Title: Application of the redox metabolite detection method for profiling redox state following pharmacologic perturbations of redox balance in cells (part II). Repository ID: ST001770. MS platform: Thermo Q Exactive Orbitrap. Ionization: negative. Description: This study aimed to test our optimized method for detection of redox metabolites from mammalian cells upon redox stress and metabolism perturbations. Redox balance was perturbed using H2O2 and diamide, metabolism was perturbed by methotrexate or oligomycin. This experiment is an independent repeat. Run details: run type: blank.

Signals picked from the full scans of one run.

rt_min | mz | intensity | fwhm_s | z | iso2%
2.16 | 403.265 | 2.3e4 | 9 | - | -
2.16 | 156.111 | 2.2e4 | 24 | - | -
2.16 | 335.900 | 2.0e4 | 13 | - | -
2.16 | 239.093 | 1.9e4 | 9 | - | -
2.16 | 287.993 | 1.8e4 | 4 | - | -
2.20 | 158.090 | 3.7e4 | 94 | - | -
2.20 | 132.930 | 3.6e4 | 24 | - | -
2.20 | 82.049 | 3.2e4 | 9 | - | -
2.20 | 74.033 | 3.0e4 | 11 | - | -
2.20 | 432.816 | 2.8e4 | 7 | - | -
2.20 | 236.105 | 2.8e4 | 9 | - | -
2.20 | 139.007 | 2.7e4 | 31 | - | -
2.20 | 183.012 | 2.7e4 | 13 | - | -
2.20 | 79.957 | 2.7e4 | 15 | - | -
2.20 | 149.025 | 2.6e4 | 9 | - | -
2.20 | 86.025 | 2.5e4 | 9 | - | -
2.20 | 189.077 | 2.2e4 | 9 | - | -
2.20 | 279.164 | 2.1e4 | 4 | - | -
2.20 | 293.151 | 2.1e4 | 7 | - | -
2.20 | 241.056 | 2.1e4 | 13 | - | -
2.20 | 240.871 | 2.0e4 | 17 | - | -
2.20 | 367.232 | 2.0e4 | 4 | - | -
2.20 | 490.302 | 2.0e4 | 7 | - | -
2.20 | 485.157 | 1.9e4 | 7 | - | -
2.20 | 386.183 | 1.8e4 | 20 | - | -
2.20 | 349.206 | 1.7e4 | 4 | - | -
2.22 | 421.020 | 2.0e4 | 9 | - | -
2.24 | 201.077 | 3.8e4 | 214 | - | -
2.24 | 134.973 | 3.4e4 | 17 | - | -
2.24 | 105.989 | 2.9e4 | 9 | - | -
2.24 | 299.044 | 2.9e4 | 9 | - | -
2.24 | 239.202 | 2.8e4 | 24 | - | -
2.24 | 145.984 | 2.5e4 | 24 | - | -
2.24 | 401.292 | 2.3e4 | 13 | - | -
2.24 | 296.908 | 1.8e4 | 7 | - | -
2.26 | 257.037 | 2.3e4 | 11 | - | -
2.27 | 152.072 | 3.0e4 | 13 | - | -
2.27 | 332.174 | 2.9e4 | 7 | - | -
2.27 | 332.958 | 2.2e4 | 11 | - | -
2.27 | 297.280 | 2.0e4 | 7 | - | -
2.27 | 295.907 | 2.0e4 | 7 | - | -
2.27 | 161.061 | 1.9e4 | 9 | - | -
2.27 | 220.887 | 1.9e4 | 4 | - | -
2.27 | 422.945 | 1.8e4 | 9 | - | -
2.27 | 605.886 | 1.7e4 | 11 | - | -
2.31 | 179.072 | 3.9e4 | 31 | - | -
2.31 | 260.129 | 3.7e4 | 52 | - | -
2.31 | 255.088 | 2.9e4 | 13 | - | -
2.31 | 184.106 | 2.9e4 | 20 | - | -
2.31 | 441.253 | 2.4e4 | 11 | - | -
2.31 | 96.009 | 2.4e4 | 26 | - | -
2.31 | 219.139 | 2.1e4 | 9 | - | -
2.31 | 342.200 | 2.1e4 | 7 | - | -
2.31 | 482.349 | 1.9e4 | 7 | - | -
2.31 | 279.164 | 1.9e4 | 7 | - | -
2.31 | 425.258 | 1.8e4 | 7 | - | -
2.31 | 377.237 | 1.7e4 | 7 | - | -
2.35 | 232.925 | 3.0e4 | 13 | - | -
2.35 | 234.150 | 2.8e4 | 9 | - | -
2.35 | 257.240 | 2.8e4 | 9 | - | -
2.35 | 177.056 | 2.7e4 | 20 | - | -
2.35 | 256.927 | 2.5e4 | 13 | - | -
2.35 | 93.018 | 2.5e4 | 20 | - | -
2.35 | 255.124 | 2.4e4 | 22 | - | -
2.35 | 243.124 | 2.0e4 | 17 | - | -
2.35 | 223.170 | 1.8e4 | 9 | - | -
2.35 | 224.138 | 1.7e4 | 9 | - | -
2.38 | 199.061 | 3.3e4 | 17 | - | -
2.38 | 225.161 | 3.1e4 | 9 | - | -
2.38 | 111.020 | 3.0e4 | 13 | - | -
2.38 | 224.166 | 3.0e4 | 14 | - | -
2.38 | 166.016 | 2.9e4 | 11 | - | -
2.38 | 272.922 | 2.9e4 | 7 | - | -
2.38 | 167.054 | 2.7e4 | 22 | - | -
2.38 | 226.109 | 2.4e4 | 20 | - | -
2.38 | 82.030 | 2.3e4 | 15 | - | -
2.38 | 255.160 | 2.1e4 | 11 | - | -
2.38 | 213.113 | 2.1e4 | 11 | - | -
2.38 | 263.165 | 1.9e4 | 11 | - | -
2.38 | 229.072 | 1.9e4 | 7 | - | -
2.38 | 401.872 | 1.8e4 | 7 | - | -
2.38 | 362.892 | 1.7e4 | 9 | - | -
2.40 | 366.941 | 2.3e4 | 20 | - | -
2.42 | 242.104 | 3.3e4 | 17 | - | -
2.42 | 394.852 | 3.1e4 | 17 | - | -
2.42 | 278.176 | 3.1e4 | 31 | - | -
2.42 | 130.087 | 2.6e4 | 15 | - | -
2.42 | 211.145 | 2.6e4 | 17 | - | -
2.42 | 183.066 | 2.5e4 | 13 | - | -
2.42 | 259.107 | 2.5e4 | 7 | - | -
2.42 | 240.059 | 2.1e4 | 11 | - | -
2.42 | 321.107 | 1.8e4 | 11 | - | -
2.42 | 322.899 | 1.7e4 | 7 | - | -
2.45 | 165.092 | 3.8e4 | 76 | - | -
2.45 | 103.004 | 3.8e4 | 44 | - | -
2.45 | 243.160 | 3.2e4 | 24 | - | -
2.45 | 93.018 | 2.7e4 | 20 | - | -
2.45 | 133.945 | 2.6e4 | 11 | - | -
2.45 | 149.010 | 2.6e4 | 13 | - | -
2.45 | 156.111 | 2.4e4 | 9 | - | -
2.45 | 237.871 | 2.2e4 | 7 | - | -
2.45 | 229.108 | 2.2e4 | 11 | - | -
2.45 | 332.958 | 2.1e4 | 7 | - | -
2.45 | 238.870 | 2.0e4 | 9 | - | -
2.49 | 262.907 | 3.4e4 | 21 | - | -
2.49 | 169.135 | 3.4e4 | 24 | - | -
2.49 | 99.082 | 3.1e4 | 11 | - | -
2.49 | 195.139 | 2.4e4 | 9 | - | -
2.49 | 335.900 | 2.2e4 | 15 | - | -
2.49 | 296.908 | 2.1e4 | 7 | - | -
2.49 | 316.141 | 1.8e4 | 9 | - | -
2.49 | 243.088 | 1.8e4 | 4 | - | -
2.49 | 378.986 | 1.8e4 | 7 | - | -
2.53 | 367.883 | 3.3e4 | 9 | - | -
2.53 | 173.958 | 2.9e4 | 13 | - | -
2.53 | 227.093 | 2.5e4 | 29 | - | -
2.53 | 225.796 | 2.5e4 | 12 | - | -
2.53 | 293.195 | 2.0e4 | 11 | - | -
2.53 | 397.199 | 1.8e4 | 4 | - | -
2.56 | 149.024 | 2.6e4 | 15 | - | -
2.56 | 180.958 | 2.6e4 | 15 | - | -
2.56 | 250.153 | 2.5e4 | 11 | - | -
2.56 | 230.936 | 2.3e4 | 7 | - | -
2.56 | 120.045 | 2.2e4 | 26 | - | -
2.56 | 337.185 | 1.8e4 | 4 | - | -
2.56 | 220.887 | 1.7e4 | 7 | - | -
2.56 | 539.913 | 1.7e4 | 4 | - | -
2.60 | 167.024 | 3.7e4 | 26 | - | -
2.60 | 292.966 | 3.5e4 | 19 | - | -
2.60 | 182.964 | 3.3e4 | 96 | - | -
2.60 | 85.004 | 2.7e4 | 11 | - | -
2.60 | 144.075 | 2.6e4 | 13 | - | -
2.60 | 231.176 | 2.4e4 | 7 | - | -
2.64 | 215.093 | 3.9e4 | 61 | - | -
2.64 | 295.907 | 3.1e4 | 7 | - | -
2.64 | 288.887 | 2.5e4 | 9 | - | -
2.64 | 234.872 | 2.4e4 | 4 | - | -
2.64 | 367.359 | 2.4e4 | 22 | - | -
2.64 | 434.843 | 2.3e4 | 15 | - | -
2.64 | 423.183 | 1.9e4 | 7 | - | -
2.64 | 116.935 | 1.7e4 | 11 | - | -
2.64 | 231.088 | 1.7e4 | 9 | - | -
2.66 | 327.986 | 2.8e4 | 83 | - | -
2.67 | 203.835 | 3.5e4 | 55 | - | -
2.67 | 125.024 | 3.4e4 | 15 | - | -
2.67 | 246.930 | 3.3e4 | 15 | - | -
2.67 | 145.984 | 3.1e4 | 24 | - | -
2.67 | 227.165 | 3.0e4 | 12 | - | -
2.67 | 434.856 | 2.9e4 | 9 | - | -
2.67 | 277.145 | 2.7e4 | 7 | - | -
2.67 | 241.072 | 2.4e4 | 15 | - | -
2.67 | 189.077 | 2.3e4 | 17 | - | -
2.67 | 255.160 | 2.1e4 | 26 | - | -
2.67 | 281.257 | 2.0e4 | 10 | - | -
2.67 | 237.871 | 2.0e4 | 9 | - | -
2.67 | 322.899 | 1.9e4 | 9 | - | -
2.67 | 313.910 | 1.8e4 | 9 | - | -
2.67 | 314.168 | 1.8e4 | 7 | - | -
2.71 | 180.926 | 2.3e4 | 9 | - | -
2.71 | 79.957 | 2.2e4 | 13 | - | -
2.71 | 221.150 | 2.1e4 | 9 | - | -
2.71 | 261.134 | 2.0e4 | 11 | - | -
2.71 | 225.114 | 1.9e4 | 7 | - | -
2.71 | 255.240 | 1.8e4 | 9 | - | -
2.73 | 611.959 | 1.9e4 | 22 | - | -
2.75 | 395.152 | 3.3e4 | 48 | - | -
2.75 | 283.256 | 3.1e4 | 9 | - | -
2.75 | 139.040 | 2.8e4 | 17 | - | -
2.75 | 120.046 | 2.7e4 | 11 | - | -
2.75 | 216.124 | 2.6e4 | 11 | - | -
2.75 | 112.040 | 2.5e4 | 11 | - | -
2.75 | 240.871 | 2.5e4 | 20 | - | -
2.75 | 378.987 | 1.9e4 | 7 | - | -
2.75 | 556.797 | 1.8e4 | 11 | - | -
2.77 | 462.994 | 2.6e4 | 17 | - | -
2.78 | 123.045 | 3.5e4 | 11 | - | -
2.78 | 370.864 | 3.2e4 | 60 | - | -
2.78 | 332.174 | 3.0e4 | 9 | - | -
2.78 | 433.950 | 2.7e4 | 9 | - | -
2.78 | 286.891 | 2.5e4 | 10 | - | -
2.78 | 186.115 | 2.5e4 | 17 | - | -
2.78 | 432.816 | 2.4e4 | 15 | - | -
2.78 | 199.061 | 2.3e4 | 17 | - | -
2.78 | 220.888 | 2.2e4 | 9 | - | -
2.78 | 381.028 | 2.0e4 | 13 | - | -
2.78 | 423.183 | 2.0e4 | 7 | - | -
2.78 | 313.015 | 1.9e4 | 4 | - | -
2.78 | 305.213 | 1.9e4 | 17 | - | -
2.78 | 149.025 | 1.9e4 | 9 | - | -
2.78 | 267.144 | 1.9e4 | 9 | - | -
2.78 | 239.165 | 1.8e4 | 10 | - | -
2.78 | 255.088 | 1.8e4 | 7 | - | -
2.82 | 159.030 | 3.8e4 | 57 | - | -
2.82 | 215.129 | 3.5e4 | 66 | - | -
2.82 | 225.796 | 2.0e4 | 11 | - | -
2.84 | 232.925 | 2.3e4 | 11 | - | -
2.85 | 140.981 | 3.5e4 | 46 | - | -
2.85 | 179.071 | 3.4e4 | 9 | - | -
2.85 | 126.092 | 3.2e4 | 37 | - | -
2.85 | 122.025 | 3.0e4 | 20 | - | -
2.85 | 140.072 | 2.8e4 | 20 | - | -
2.85 | 226.109 | 2.8e4 | 7 | - | -
2.85 | 226.182 | 2.4e4 | 9 | - | -
2.85 | 403.265 | 2.3e4 | 7 | - | -
2.85 | 241.057 | 2.0e4 | 15 | - | -
2.85 | 256.927 | 1.9e4 | 9 | - | -
2.87 | 386.183 | 1.7e4 | 9 | - | -
2.89 | 192.103 | 3.7e4 | 35 | - | -
2.89 | 152.072 | 3.4e4 | 41 | - | -
2.89 | 112.999 | 2.7e4 | 9 | - | -
2.89 | 332.174 | 2.6e4 | 4 | - | -
2.89 | 394.852 | 2.5e4 | 9 | - | -
2.89 | 221.801 | 2.4e4 | 11 | - | -
2.89 | 239.202 | 2.3e4 | 26 | - | -
2.89 | 257.038 | 2.3e4 | 7 | - | -
2.89 | 154.015 | 2.3e4 | 11 | - | -
2.89 | 239.093 | 1.9e4 | 11 | - | -
2.89 | 209.155 | 1.9e4 | 13 | - | -
2.89 | 240.059 | 1.9e4 | 7 | - | -
2.89 | 515.288 | 1.9e4 | 13 | - | -
2.89 | 248.582 | 1.7e4 | 7 | - | -
2.93 | 188.093 | 3.7e4 | 46 | - | -
2.93 | 315.254 | 2.9e4 | 20 | - | -
2.93 | 366.941 | 2.2e4 | 7 | - | -
2.93 | 401.872 | 2.1e4 | 31 | - | -
2.93 | 93.018 | 2.1e4 | 13 | - | -
2.93 | 223.171 | 2.0e4 | 7 | - | -
2.93 | 309.280 | 1.9e4 | 7 | - | -
2.93 | 235.155 | 1.8e4 | 7 | - | -
2.93 | 224.028 | 1.8e4 | 9 | - | -
2.93 | 321.211 | 1.8e4 | 11 | - | -
2.93 | 225.114 | 1.8e4 | 4 | - | -
2.93 | 288.887 | 1.7e4 | 7 | - | -
2.93 | 260.880 | 1.7e4 | 9 | - | -
2.96 | 211.145 | 3.6e4 | 24 | - | -
2.96 | 311.296 | 3.0e4 | 17 | - | -
2.96 | 272.922 | 2.9e4 | 13 | - | -
2.96 | 72.970 | 2.8e4 | 13 | - | -
2.96 | 432.817 | 2.7e4 | 7 | - | -
2.96 | 227.166 | 2.4e4 | 22 | - | -
2.96 | 311.223 | 2.3e4 | 11 | - | -
2.96 | 271.228 | 2.3e4 | 24 | - | -
2.96 | 237.871 | 2.3e4 | 9 | - | -
2.96 | 223.109 | 2.1e4 | 11 | - | -
2.96 | 327.218 | 2.1e4 | 13 | - | -
2.96 | 259.106 | 2.0e4 | 20 | - | -
2.96 | 540.820 | 1.9e4 | 24 | - | -
2.96 | 227.208 | 1.9e4 | 7 | - | -
2.96 | 239.165 | 1.9e4 | 7 | - | -
2.96 | 228.161 | 1.8e4 | 9 | - | -
2.96 | 527.973 | 1.8e4 | 11 | - | -
2.96 | 295.207 | 1.7e4 | 7 | - | -
2.98 | 401.292 | 2.3e4 | 35 | - | -
3.00 | 267.161 | 3.1e4 | 13 | - | -
3.00 | 180.030 | 3.1e4 | 13 | - | -
3.00 | 177.056 | 2.7e4 | 11 | - | -
3.00 | 293.195 | 2.5e4 | 11 | - | -
3.00 | 225.161 | 2.4e4 | 13 | - | -
3.00 | 605.886 | 2.4e4 | 15 | - | -
3.00 | 237.150 | 2.3e4 | 17 | - | -
3.00 | 326.852 | 2.3e4 | 26 | - | -
3.00 | 156.955 | 2.2e4 | 9 | - | -
3.00 | 310.178 | 2.2e4 | 7 | - | -
3.00 | 79.957 | 2.0e4 | 15 | - | -
3.00 | 368.885 | 2.0e4 | 7 | - | -
3.00 | 325.157 | 1.8e4 | 9 | - | -
3.04 | 257.968 | 3.1e4 | 7 | - | -
3.04 | 267.144 | 2.7e4 | 13 | - | -
3.04 | 337.185 | 2.7e4 | 13 | - | -
3.04 | 249.023 | 2.6e4 | 31 | - | -
3.04 | 273.917 | 2.6e4 | 13 | - | -
3.04 | 315.254 | 2.5e4 | 24 | - | -
3.04 | 351.162 | 2.3e4 | 9 | - | -
3.04 | 226.109 | 2.2e4 | 4 | - | -
3.04 | 462.994 | 2.2e4 | 7 | - | -
3.04 | 234.872 | 2.2e4 | 7 | - | -
3.04 | 261.134 | 2.2e4 | 15 | - | -
3.04 | 297.280 | 2.1e4 | 15 | - | -
3.04 | 228.938 | 2.1e4 | 12 | - | -
3.04 | 299.044 | 2.1e4 | 20 | - | -
3.04 | 431.149 | 1.8e4 | 9 | - | -
3.06 | 226.181 | 1.9e4 | 11 | - | -
3.07 | 225.796 | 3.8e4 | 8 | - | -
3.07 | 229.145 | 3.4e4 | 34 | - | -
3.07 | 166.041 | 3.4e4 | 37 | - | -
3.07 | 309.102 | 3.2e4 | 11 | - | -
3.07 | 262.908 | 2.8e4 | 7 | - | -
3.07 | 311.223 | 2.3e4 | 15 | - | -
3.07 | 385.074 | 2.3e4 | 13 | - | -
3.07 | 356.191 | 2.3e4 | 7 | - | -
3.07 | 490.302 | 2.3e4 | 7 | - | -
3.07 | 109.992 | 2.3e4 | 13 | - | -
3.07 | 255.160 | 2.2e4 | 7 | - | -
3.07 | 305.212 | 1.9e4 | 9 | - | -
3.07 | 423.234 | 1.9e4 | 9 | - | -
3.07 | 252.091 | 1.7e4 | 9 | - | -
3.09 | 316.141 | 1.8e4 | 13 | - | -
3.11 | 280.207 | 3.7e4 | 13 | - | -
3.11 | 269.139 | 3.4e4 | 9 | - | -
3.11 | 145.984 | 3.4e4 | 17 | - | -
3.11 | 116.035 | 3.3e4 | 35 | - | -
3.11 | 165.056 | 2.9e4 | 39 | - | -
3.11 | 241.072 | 2.7e4 | 7 | - | -
3.11 | 243.180 | 2.5e4 | 7 | - | -
3.11 | 239.093 | 2.4e4 | 15 | - | -
3.11 | 229.108 | 2.1e4 | 9 | - | -
3.11 | 230.936 | 1.9e4 | 4 | - | -
3.11 | 257.037 | 1.9e4 | 9 | - | -
3.11 | 315.056 | 1.8e4 | 15 | - | -
3.11 | 224.028 | 1.8e4 | 7 | - | -
3.15 | 211.098 | 2.9e4 | 20 | - | -
3.15 | 246.898 | 2.9e4 | 15 | - | -
3.15 | 341.281 | 2.4e4 | 8 | - | -
3.15 | 366.845 | 2.4e4 | 13 | - | -
3.15 | 295.207 | 2.0e4 | 7 | - | -
3.15 | 312.876 | 1.9e4 | 11 | - | -
3.18 | 186.158 | 3.2e4 | 26 | - | -
3.18 | 221.082 | 2.6e4 | 11 | - | -
3.18 | 224.166 | 2.6e4 | 26 | - | -
3.18 | 74.033 | 2.1e4 | 11 | - | -
3.18 | 237.871 | 2.0e4 | 4 | - | -
3.18 | 343.213 | 2.0e4 | 11 | - | -
3.18 | 252.091 | 2.0e4 | 4 | - | -
3.18 | 223.171 | 1.9e4 | 7 | - | -
3.18 | 457.126 | 1.8e4 | 9 | - | -
3.18 | 245.103 | 1.8e4 | 11 | - | -
3.18 | 652.791 | 1.8e4 | 9 | - | -
3.18 | 253.081 | 1.7e4 | 9 | - | -
3.18 | 241.108 | 1.7e4 | 15 | - | -
3.18 | 401.872 | 1.7e4 | 7 | - | -
3.22 | 139.040 | 3.4e4 | 35 | - | -
3.22 | 562.801 | 3.1e4 | 7 | - | -
3.22 | 72.970 | 3.1e4 | 70 | - | -
3.22 | 123.045 | 3.0e4 | 15 | - | -
3.22 | 337.331 | 3.0e4 | 33 | - | -
3.22 | 423.183 | 2.8e4 | 15 | - | -
3.22 | 242.104 | 2.6e4 | 13 | - | -
3.22 | 246.904 | 2.5e4 | 9 | - | -
3.22 | 226.181 | 2.5e4 | 7 | - | -
3.22 | 313.239 | 2.4e4 | 7 | - | -
3.22 | 309.154 | 2.4e4 | 28 | - | -
3.22 | 109.029 | 2.4e4 | 35 | - | -
3.22 | 240.871 | 2.3e4 | 7 | - | -
3.22 | 286.891 | 2.3e4 | 20 | - | -
3.22 | 234.150 | 2.2e4 | 20 | - | -
3.22 | 221.150 | 2.0e4 | 11 | - | -
3.22 | 228.926 | 2.0e4 | 5 | - | -
3.22 | 167.054 | 2.0e4 | 9 | - | -
3.22 | 313.910 | 1.9e4 | 11 | - | -
3.22 | 611.958 | 1.9e4 | 11 | - | -
3.26 | 93.019 | 3.5e4 | 17 | - | -
3.26 | 299.149 | 3.2e4 | 33 | - | -
3.26 | 88.040 | 3.2e4 | 33 | - | -
3.26 | 97.030 | 3.1e4 | 22 | - | -
3.26 | 111.020 | 2.9e4 | 17 | - | -
3.26 | 246.930 | 2.8e4 | 39 | - | -
3.26 | 328.169 | 2.7e4 | 17 | - | -
3.26 | 240.144 | 2.6e4 | 22 | - | -
3.26 | 122.025 | 2.6e4 | 9 | - | -
3.26 | 277.145 | 2.6e4 | 9 | - | -
3.26 | 367.359 | 2.2e4 | 7 | - | -
3.26 | 328.184 | 2.1e4 | 20 | - | -
3.29 | 140.072 | 3.5e4 | 20 | - | -
3.29 | 189.943 | 3.2e4 | 20 | - | -
3.29 | 169.135 | 2.9e4 | 24 | - | -
3.29 | 270.252 | 2.6e4 | 9 | - | -
3.29 | 134.973 | 2.6e4 | 13 | - | -
3.29 | 262.908 | 2.5e4 | 15 | - | -
3.29 | 293.196 | 2.5e4 | 7 | - | -
3.29 | 243.124 | 2.1e4 | 9 | - | -
3.29 | 255.124 | 1.9e4 | 7 | - | -
3.33 | 436.836 | 3.2e4 | 7 | - | -
3.33 | 211.145 | 3.2e4 | 15 | - | -
3.33 | 110.976 | 3.2e4 | 44 | - | -
3.33 | 243.160 | 2.9e4 | 9 | - | -
3.33 | 262.153 | 2.8e4 | 15 | - | -
3.33 | 295.907 | 2.8e4 | 13 | - | -
3.33 | 110.025 | 2.7e4 | 20 | - | -
3.33 | 180.926 | 2.7e4 | 17 | - | -
3.33 | 173.958 | 2.6e4 | 9 | - | -
3.33 | 337.185 | 2.4e4 | 13 | - | -
3.33 | 444.200 | 2.3e4 | 35 | - | -
3.33 | 248.582 | 2.1e4 | 11 | - | -
3.33 | 403.265 | 2.0e4 | 13 | - | -
3.33 | 356.192 | 1.9e4 | 4 | - | -
3.33 | 441.254 | 1.8e4 | 9 | - | -
3.36 | 313.175 | 3.9e4 | 38 | - | -
3.36 | 298.047 | 2.9e4 | 15 | - | -
3.36 | 241.072 | 2.7e4 | 4 | - | -
3.36 | 397.199 | 2.4e4 | 11 | - | -
3.36 | 381.232 | 2.2e4 | 20 | - | -
3.36 | 419.302 | 1.9e4 | 11 | - | -
3.36 | 226.109 | 1.9e4 | 20 | - | -
3.38 | 327.218 | 1.8e4 | 9 | - | -
3.40 | 187.061 | 3.9e4 | 15 | - | -
3.40 | 199.061 | 2.8e4 | 9 | - | -
3.40 | 257.240 | 2.6e4 | 11 | - | -
3.40 | 321.175 | 2.4e4 | 9 | - | -
3.40 | 250.152 | 2.4e4 | 41 | - | -
3.40 | 243.180 | 1.8e4 | 15 | - | -
